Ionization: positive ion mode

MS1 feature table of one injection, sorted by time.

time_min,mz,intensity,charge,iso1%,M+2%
14.57,171.153,6.1e0,-,-,-
14.59,927.278,7.1e0,-,-,-
14.59,137.964,5.1e0,-,-,-
14.61,135.972,1.1e1,-,-,-
14.62,101.012,2.0e1,-,-,-
14.62,391.302,1.9e1,-,-,-
14.64,172.990,5.7e0,-,-,-
14.66,113.968,1.8e1,-,-,-
14.66,186.982,1.4e1,-,-,-
14.66,408.375,9.1e0,-,-,-
14.66,283.264,9.1e0,-,-,-
14.68,438.389,1.4e1,-,-,-
14.68,571.492,8.1e0,-,-,-
14.68,483.411,6.1e0,-,-,-
14.68,183.964,5.3e0,-,-,-
14.69,101.967,1.9e1,-,-,-
14.69,746.585,1.5e1,-,-,-
14.69,179.078,1.0e1,-,-,-
14.69,103.957,7.1e0,-,-,-
14.71,716.563,1.1e1,-,-,-
14.71,137.971,8.1e0,-,-,-
14.73,128.037,8.1e0,-,-,-
14.74,540.441,1.0e1,-,-,-
14.74,177.059,5.1e0,-,-,-
14.76,271.295,2.1e1,-,-,-
14.76,284.931,1.0e1,-,-,-
14.76,241.894,1.0e1,-,-,-
14.76,703.555,9.9e0,-,-,-
14.76,396.354,7.1e0,-,-,-
14.76,715.218,6.1e0,-,-,-
14.78,102.091,1.7e1,-,-,-
14.78,338.347,1.3e1,-,-,-
14.78,244.888,1.1e1,-,-,-
14.78,223.070,7.7e0,-,-,-
14.78,114.960,7.1e0,-,-,-
14.79,510.452,8.1e0,-,-,-
14.81,702.564,2.5e1,-,-,-
14.81,556.462,9.1e0,-,-,-
14.81,421.363,3.0e0,-,-,-
14.83,282.290,3.1e1,-,-,-
14.83,615.514,1.2e1,-,-,-
14.83,172.986,8.1e0,-,-,-
14.83,181.927,7.1e0,-,-,-
14.86,672.555,7.1e0,-,-,-
14.86,465.396,5.1e0,-,-,-
14.90,507.191,2.1e1,-,-,-
14.90,281.062,8.1e0,-,-,-
14.90,927.260,8.1e0,-,-,-
14.91,101.970,2.0e1,-,-,-
14.91,686.566,1.1e1,-,-,-
14.91,184.932,7.1e0,-,-,-
14.93,263.242,3.0e1,-,-,-
14.93,245.887,2.3e1,-,-,-
14.93,333.310,4.1e0,-,-,-
14.95,702.552,1.8e1,-,-,-
14.96,553.449,6.1e0,-,-,-
14.98,391.292,2.0e1,-,-,-
14.98,102.134,1.0e1,-,-,-
14.98,153.131,8.1e0,-,-,-
15.00,101.011,2.4e1,-,-,-
15.00,702.569,2.1e1,-,-,-
15.00,223.989,1.9e1,-,-,-
15.00,149.031,1.2e1,-,-,-
15.00,284.914,1.0e1,-,-,-
15.00,394.368,8.1e0,-,-,-
15.00,128.034,5.1e0,-,-,-
15.02,111.521,2.4e1,-,-,-
15.02,371.332,7.1e0,-,-,-
15.02,598.481,4.1e0,-,-,-
15.03,450.284,3.2e1,-,-,-
15.03,242.964,1.5e1,-,-,-
15.03,484.404,9.0e0,-,-,-
15.03,556.456,5.8e0,-,-,-
15.03,502.210,4.1e0,-,-,-
15.05,145.958,3.3e1,-,-,-
15.05,269.181,2.1e1,-,-,-
15.05,507.200,1.9e1,-,-,-
15.05,147.941,1.6e1,-,-,-
15.05,482.424,1.4e1,-,-,-
15.05,229.152,1.2e1,-,-,-
15.05,114.080,4.1e0,-,-,-
15.07,452.399,8.6e0,-,-,-
15.07,149.023,7.7e0,-,-,-
15.08,438.390,1.2e1,-,-,-
15.08,585.235,1.1e1,-,-,-
15.10,140.998,3.0e1,-,-,-
15.10,113.967,2.7e1,-,-,-
15.10,141.963,2.0e1,-,-,-
15.10,269.187,1.9e1,-,-,-
15.10,171.152,9.1e0,-,-,-
15.12,391.299,2.3e1,-,-,-
15.12,149.938,2.1e1,-,-,-
15.12,427.394,2.1e1,-,-,-
15.12,100.961,1.7e1,-,-,-
15.12,746.580,1.2e1,-,-,-
15.13,263.244,1.3e1,-,-,-
15.13,106.913,8.5e0,-,-,-
15.13,111.522,8.1e0,-,-,-
15.15,702.559,3.0e1,-,-,-
15.15,135.974,2.0e1,-,-,-
15.15,146.965,7.1e0,-,-,-
15.15,136.026,7.1e0,-,-,-
15.17,101.971,2.5e1,-,-,-
15.17,284.922,8.8e0,-,-,-
15.19,672.554,1.2e1,-,-,-
15.20,507.195,1.7e1,-,-,-
15.20,244.888,1.4e1,-,-,-
15.20,241.894,1.3e1,-,-,-
15.20,102.512,1.3e1,-,-,-
15.20,509.412,8.1e0,-,-,-
15.22,703.571,1.2e1,-,-,-
15.22,527.446,1.0e1,-,-,-
15.22,137.969,1.0e1,-,-,-
15.22,432.273,9.1e0,-,-,-
15.22,383.236,5.1e0,-,-,-
15.24,391.297,2.2e1,-,-,-
15.24,628.517,1.1e1,-,-,-
15.24,642.520,1.0e1,-,-,-
15.24,584.496,8.9e0,-,-,-
15.24,119.964,7.1e0,-,-,-
15.25,147.938,2.9e1,-,-,-
15.25,139.992,2.8e1,-,-,-
15.25,245.886,2.4e1,-,-,-
15.25,149.936,2.4e1,-,-,-
15.25,223.996,2.4e1,-,-,-
15.25,523.863,5.7e0,-,-,-
15.27,537.172,2.0e1,-,-,-
15.27,174.970,9.1e0,-,-,-
15.27,109.518,7.5e0,-,-,-
15.27,597.472,6.1e0,-,-,-
15.27,533.363,5.1e0,-,-,-
15.29,427.398,1.4e1,-,-,-
15.29,171.153,1.1e1,-,-,-
15.29,297.087,9.1e0,-,-,-
15.30,658.530,2.5e1,-,-,-
15.30,270.289,1.2e1,-,-,-
15.30,111.523,1.1e1,-,-,-
15.30,381.185,5.1e0,-,-,-
15.32,537.188,1.5e1,-,-,-
15.32,703.571,1.2e1,-,-,-
15.32,146.984,1.1e1,-,-,-
15.32,716.220,8.1e0,-,-,-
15.34,101.013,3.4e1,-,-,-
15.36,141.000,2.8e1,-,-,-
15.36,927.267,2.0e1,-,-,-
15.36,302.908,1.4e1,-,-,-
15.36,427.387,1.4e1,-,-,-
15.36,540.459,1.2e1,-,-,-
15.36,454.384,1.2e1,-,-,-
15.37,103.961,1.4e1,-,-,-
15.37,118.966,1.0e1,-,-,-
15.37,128.034,5.7e0,-,-,-
15.39,112.017,2.8e1,-,-,-
15.39,142.997,1.1e1,-,-,-
15.39,246.889,8.1e0,-,-,-
15.39,261.879,5.1e0,-,-,-
15.41,282.288,1.7e1,-,-,-
15.41,482.851,1.4e1,-,-,-
15.41,144.986,1.4e1,-,-,-
15.41,112.970,6.1e0,-,-,-
15.42,256.274,3.2e1,-,-,-
15.42,526.449,2.6e1,-,-,-
15.44,240.277,3.3e1,-,-,-
15.44,140.980,2.6e1,-,-,-
15.44,156.995,8.1e0,-,-,-
15.44,282.226,6.1e0,-,-,-
15.46,184.992,2.9e1,-,-,-
15.46,715.214,2.3e1,-,-,-
15.46,746.590,1.4e1,-,-,-
15.46,538.178,1.4e1,-,-,-
15.46,100.961,1.3e1,-,-,-
15.46,482.843,1.1e1,-,-,-
15.47,112.020,2.9e1,-,-,-
15.47,139.993,1.9e1,-,-,-
15.49,438.387,7.1e0,-,-,-
15.51,614.493,2.9e1,-,-,-
15.51,571.482,1.7e1,-,-,-
15.51,236.181,8.1e0,-,-,-
15.51,421.360,7.7e0,-,-,-
15.51,466.297,6.1e0,-,-,-
15.51,380.348,5.1e0,-,-,-
15.51,100.392,4.1e0,-,-,-
15.53,431.259,1.4e1,-,-,-
15.53,241.893,1.0e1,-,-,-
15.53,100.078,8.1e0,-,-,-
15.53,747.597,6.5e0,-,-,-
15.53,357.262,4.1e0,-,-,-
15.54,927.275,1.7e1,-,-,-
15.54,396.350,9.1e0,-,-,-
15.54,106.908,8.1e0,-,-,-
15.54,717.228,8.1e0,-,-,-
15.54,584.473,7.1e0,-,-,-
15.54,505.212,5.1e0,-,-,-
15.56,391.297,2.8e1,-,-,-
15.56,136.025,1.1e1,-,-,-
15.56,424.370,7.1e0,-,-,-
15.56,575.430,5.1e0,-,-,-
15.58,485.418,2.2e1,-,-,-
15.58,297.090,7.4e0,-,-,-
15.59,928.281,1.8e1,-,-,-
15.59,399.324,6.7e0,-,-,-
15.61,610.198,1.8e1,-,-,-
15.63,199.187,6.1e0,-,-,-
15.64,570.476,3.1e1,-,-,-
15.64,482.420,1.9e1,-,-,-
15.64,103.964,1.4e1,-,-,-
15.64,438.395,1.0e1,-,-,-
15.64,424.370,7.1e0,-,-,-
15.64,105.959,5.1e0,-,-,-
15.66,614.507,2.4e1,-,-,-
15.66,533.338,3.0e0,-,-,-
15.68,144.991,1.8e1,-,-,-
15.68,171.158,1.3e1,-,-,-
15.68,153.137,8.9e0,-,-,-
15.68,419.323,7.1e0,-,-,-
15.68,792.258,5.1e0,-,-,-
15.68,177.059,4.1e0,-,-,-
15.68,114.098,4.1e0,-,-,-
15.70,658.528,2.5e1,-,-,-
15.70,182.194,5.1e0,-,-,-
15.71,528.431,1.7e1,-,-,-
15.71,128.038,8.1e0,-,-,-
15.73,228.205,1.6e1,-,-,-
15.73,102.510,9.1e0,-,-,-
15.73,423.354,6.1e0,-,-,-
15.75,182.969,3.4e1,-,-,-
15.75,149.939,2.2e1,-,-,-
15.75,102.132,1.4e1,-,-,-
15.75,229.143,5.1e0,-,-,-
15.75,341.926,3.0e0,-,-,-
15.76,610.193,1.8e1,-,-,-
15.76,101.514,1.7e1,-,-,-
15.76,427.392,1.5e1,-,-,-
15.76,106.911,8.8e0,-,-,-
15.78,746.582,1.5e1,-,-,-
15.78,141.989,9.1e0,-,-,-
15.80,438.388,1.4e1,-,-,-
15.80,172.992,1.2e1,-,-,-
15.80,108.519,6.1e0,-,-,-
15.81,612.521,4.8e0,-,-,-
15.83,143.967,3.0e1,-,-,-
15.83,452.401,1.2e1,-,-,-
15.83,236.171,1.2e1,-,-,-
15.83,106.911,8.8e0,-,-,-
15.83,282.229,8.4e0,-,-,-
15.83,424.375,8.3e0,-,-,-
15.83,223.993,7.1e0,-,-,-
15.85,138.979,2.4e1,-,-,-
15.85,440.373,1.7e1,-,-,-
15.85,102.130,1.4e1,-,-,-
15.85,406.339,1.4e1,-,-,-
15.85,485.413,9.8e0,-,-,-
15.87,610.203,2.1e1,-,-,-
15.87,537.184,1.9e1,-,-,-
15.87,172.988,1.2e1,-,-,-
15.87,584.494,3.0e0,-,-,-
15.88,715.225,1.7e1,-,-,-
15.88,572.467,1.2e1,-,-,-
15.88,380.345,1.0e1,-,-,-
15.90,484.417,2.6e1,-,-,-
15.90,145.961,2.0e1,-,-,-
15.90,170.102,2.0e1,-,-,-
15.90,282.285,1.9e1,-,-,-
15.90,141.974,9.5e0,-,-,-
15.90,371.130,6.7e0,-,-,-
15.90,113.966,5.1e0,-,-,-
15.92,615.504,9.1e0,-,-,-
15.92,423.339,7.1e0,-,-,-
15.93,536.180,3.2e1,-,-,-
15.93,108.522,6.1e0,-,-,-
15.95,612.202,8.1e0,-,-,-
15.95,269.191,6.1e0,-,-,-
15.95,453.411,5.1e0,-,-,-
15.95,179.069,4.1e0,-,-,-
15.97,406.943,1.0e1,-,-,-
15.97,114.963,4.1e0,-,-,-
15.98,391.291,2.1e1,-,-,-
15.98,611.208,1.4e1,-,-,-
15.98,483.414,9.1e0,-,-,-
15.98,186.984,8.1e0,-,-,-
15.98,354.299,4.1e0,-,-,-
16.00,384.360,3.4e1,-,-,-
16.00,115.968,2.3e1,-,-,-
16.00,184.996,1.1e1,-,-,-
16.02,141.987,5.1e0,-,-,-
16.04,536.192,2.8e1,-,-,-
16.04,440.364,1.3e1,-,-,-
16.04,357.273,7.1e0,-,-,-
16.04,454.388,5.1e0,-,-,-
16.04,529.447,5.1e0,-,-,-
16.05,570.471,2.2e1,-,-,-
16.05,103.961,1.4e1,-,-,-
16.07,282.226,6.1e0,-,-,-
16.09,482.423,1.9e1,1,48,-
16.09,717.232,4.1e0,-,-,-
16.10,106.910,1.1e1,-,-,-
16.10,424.382,7.1e0,-,-,-
16.10,205.089,5.1e0,-,-,-
16.10,100.118,3.0e0,-,-,-
16.12,170.103,1.9e1,-,-,-
16.12,537.178,1.8e1,-,-,-
16.12,142.103,1.8e1,-,-,-
16.12,111.021,1.6e1,-,-,-
16.12,614.490,1.4e1,-,-,-
16.12,105.956,1.0e1,-,-,-
16.12,349.300,3.0e0,-,-,-
16.14,136.027,1.0e1,-,-,-
16.14,100.080,5.8e0,-,-,-
16.14,410.939,4.1e0,-,-,-
16.14,379.314,3.0e0,-,-,-
16.14,307.199,3.0e0,-,-,-
16.15,406.346,4.1e0,-,-,-
16.15,654.230,3.0e0,-,-,-
16.17,336.334,2.9e1,-,-,-
16.17,102.129,1.3e1,-,-,-
16.17,441.360,5.1e0,-,-,-
16.17,188.966,4.1e0,-,-,-
16.19,243.889,2.6e1,-,-,-
16.19,245.891,8.1e0,-,-,-
16.19,179.071,4.1e0,-,-,-
16.21,171.154,1.4e1,-,-,-
16.21,103.087,1.0e1,-,-,-
16.21,101.012,7.1e0,-,-,-
16.22,282.285,2.0e1,-,-,-
16.22,112.089,8.1e0,-,-,-
16.22,171.100,6.1e0,-,-,-
16.22,146.066,3.0e0,-,-,-
16.22,541.462,2.0e0,-,-,-
16.24,182.969,8.1e0,-,-,-
16.24,386.362,3.0e0,-,-,-
16.24,193.169,3.0e0,-,-,-
16.26,245.886,1.9e1,-,-,-
16.26,138.984,9.1e0,-,-,-
16.26,527.461,7.1e0,-,-,-
16.27,102.077,2.0e1,-,-,-
16.27,146.988,1.1e1,-,-,-
16.27,101.509,8.1e0,-,-,-
16.27,424.370,7.1e0,-,-,-
16.29,236.174,1.4e1,-,-,-
16.29,440.371,1.1e1,-,-,-
16.29,612.183,8.1e0,-,-,-
16.29,663.481,4.1e0,-,-,-
16.29,615.499,4.1e0,-,-,-
16.29,687.190,2.0e0,-,-,-
16.31,144.987,1.5e1,-,-,-
16.31,141.959,5.1e0,-,-,-
16.32,228.203,1.2e1,-,-,-
16.32,428.284,3.0e0,-,-,-
16.34,536.177,1.9e1,-,-,-
16.34,117.067,4.1e0,-,-,-
16.34,105.962,4.1e0,-,-,-
16.36,147.939,2.9e1,-,-,-
16.36,108.907,1.1e1,-,-,-
16.36,217.115,8.1e0,-,-,-
16.36,615.489,3.0e0,-,-,-
16.36,334.305,2.0e0,-,-,-
16.38,149.937,2.3e1,-,-,-
16.38,136.023,1.1e1,-,-,-
16.38,538.177,9.1e0,-,-,-
16.39,145.957,9.1e0,-,-,-
16.41,149.026,1.5e1,-,-,-
16.41,195.126,9.1e0,-,-,-
16.43,102.076,1.7e1,-,-,-
16.43,184.995,1.1e1,-,-,-
16.46,143.966,2.4e1,-,-,-
16.46,136.026,9.1e0,-,-,-
16.46,279.161,5.1e0,-,-,-
16.46,284.920,4.1e0,-,-,-
16.48,366.329,4.1e0,-,-,-
16.49,228.200,1.3e1,-,-,-
16.49,701.597,6.1e0,-,-,-
16.51,151.106,2.0e0,-,-,-
16.53,103.961,1.6e1,-,-,-
16.53,143.962,1.3e1,-,-,-
16.53,297.248,3.0e0,-,-,-
16.55,102.131,1.8e1,-,-,-
16.55,103.092,9.1e0,-,-,-
16.55,440.368,6.1e0,-,-,-
16.58,146.984,1.4e1,-,-,-
16.58,112.089,8.1e0,-,-,-
16.58,101.965,5.1e0,-,-,-
16.58,174.134,3.0e0,-,-,-
16.61,243.890,9.7e0,-,-,-
16.61,349.313,4.6e0,-,-,-
16.63,108.911,7.1e0,-,-,-
16.65,147.940,2.0e1,-,-,-
16.65,144.986,1.9e1,-,-,-
16.65,146.061,3.0e0,-,-,-
16.66,149.029,2.1e1,-,-,-
16.70,570.469,6.1e0,-,-,-
16.70,103.090,4.1e0,-,-,-
16.73,144.989,1.6e1,-,-,-
16.73,538.161,3.0e0,-,-,-
16.77,526.437,4.1e0,-,-,-
16.78,146.990,7.1e0,-,-,-
16.78,115.966,3.0e0,-,-,-
16.80,170.104,1.0e1,-,-,-
16.82,111.020,3.0e0,-,-,-
16.83,105.957,8.1e0,-,-,-
16.87,142.104,1.0e1,-,-,-
